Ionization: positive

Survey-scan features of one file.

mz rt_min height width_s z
536.186 13.50 4.4e1 20 -
579.197 13.50 2.3e1 4 -
158.962 13.50 1.9e1 5 -
967.544 13.51 4.5e1 9 -
1121.389 13.51 1.5e1 7 -
141.981 13.52 4.1e1 5 -
1019.439 13.52 3.0e1 5 -
524.367 13.52 2.4e1 5 -
685.115 13.52 1.8e1 6 -
512.733 13.52 1.6e1 3 -
270.600 13.53 3.1e1 8 -
482.408 13.53 1.9e1 5 -
186.982 13.55 3.3e1 5 -
509.279 13.55 2.5e1 5 -
269.090 13.55 2.1e1 4 -
140.999 13.56 3.8e1 12 -
528.331 13.56 3.7e1 5 -
599.408 13.56 2.7e1 6 -
438.376 13.56 1.6e1 8 -
711.195 13.56 4.9e1 9 -
529.380 13.56 3.6e1 8 -
947.529 13.56 3.5e1 8 -
291.609 13.56 3.5e1 16 -
112.518 13.56 2.7e1 13 -
893.473 13.56 2.7e1 4 -
617.408 13.56 2.2e1 4 -
184.990 13.57 4.1e1 4 -
491.274 13.57 3.8e1 9 -
511.732 13.57 3.7e1 9 -
538.198 13.58 3.0e1 7 -
615.411 13.58 2.4e1 8 -
139.989 13.59 6.1e1 14 -
634.419 13.59 2.1e1 5 -
101.074 13.59 1.8e1 4 -
507.244 13.59 1.6e1 6 -
304.976 13.60 5.5e1 19 -
987.515 13.60 5.3e1 6 -
1022.468 13.60 4.7e1 6 1
947.514 13.60 4.3e1 10 -
521.226 13.60 2.6e1 10 -
487.370 13.60 2.0e1 6 -
711.205 13.61 5.8e1 3 1
270.602 13.61 4.1e1 8 -
780.814 13.61 1.9e1 4 -
973.440 13.61 1.7e1 3 -
111.119 13.61 1.5e1 5 -
511.230 13.61 7.1e1 10 -
578.192 13.61 4.6e1 14 -
143.960 13.61 3.8e1 6 -
467.266 13.61 2.9e1 3 -
537.190 13.62 6.0e1 11 -
313.269 13.62 5.6e1 8 -
243.885 13.62 2.2e1 3 -
514.309 13.62 2.1e1 8 -
1505.724 13.62 1.8e1 5 -
272.091 13.62 1.4e1 6 -
271.092 13.63 4.9e1 9 -
511.723 13.63 3.4e1 6 -
291.114 13.63 2.6e1 6 -
580.201 13.63 2.2e1 5 -
539.684 13.65 1.7e1 5 -
304.972 13.66 4.7e1 5 -
616.418 13.66 2.4e1 8 -
101.072 13.66 2.1e1 5 -
291.110 13.66 1.7e1 7 -
141.984 13.67 4.1e1 4 -
143.964 13.68 4.5e1 4 -
639.107 13.68 2.6e1 9 -
443.331 13.68 2.6e1 7 -
600.429 13.69 2.9e1 6 -
418.251 13.69 2.4e1 7 -
270.593 13.69 1.9e1 3 -
528.331 13.71 1.6e1 6 -
145.954 13.72 2.0e1 5 -
143.961 13.73 5.5e1 4 -
542.207 13.73 1.9e1 3 -
113.966 13.73 1.7e1 11 -
628.484 13.73 1.5e1 3 -
112.516 13.74 3.1e1 3 -
482.326 13.75 3.1e1 7 -
545.385 13.77 4.6e1 3 -
100.010 13.78 1.9e1 6 -
747.431 13.78 1.8e1 8 -
142.992 13.78 1.6e1 22 -
417.238 13.78 6.5e1 14 -
115.968 13.78 2.9e1 16 -
491.170 13.78 2.3e1 5 -
271.098 13.78 1.7e1 6 -
742.479 13.78 1.7e1 5 -
184.987 13.79 5.8e1 26 -
158.963 13.79 2.0e1 10 -
137.967 13.79 1.8e1 6 -
182.962 13.80 2.8e1 6 -
113.016 13.81 3.2e1 21 -
280.262 13.81 2.2e1 3 -
337.278 13.82 7.3e1 3 -
111.521 13.82 5.9e1 45 -
418.256 13.82 1.9e1 4 -
781.363 13.83 2.5e1 5 -
263.240 13.84 3.9e1 5 -
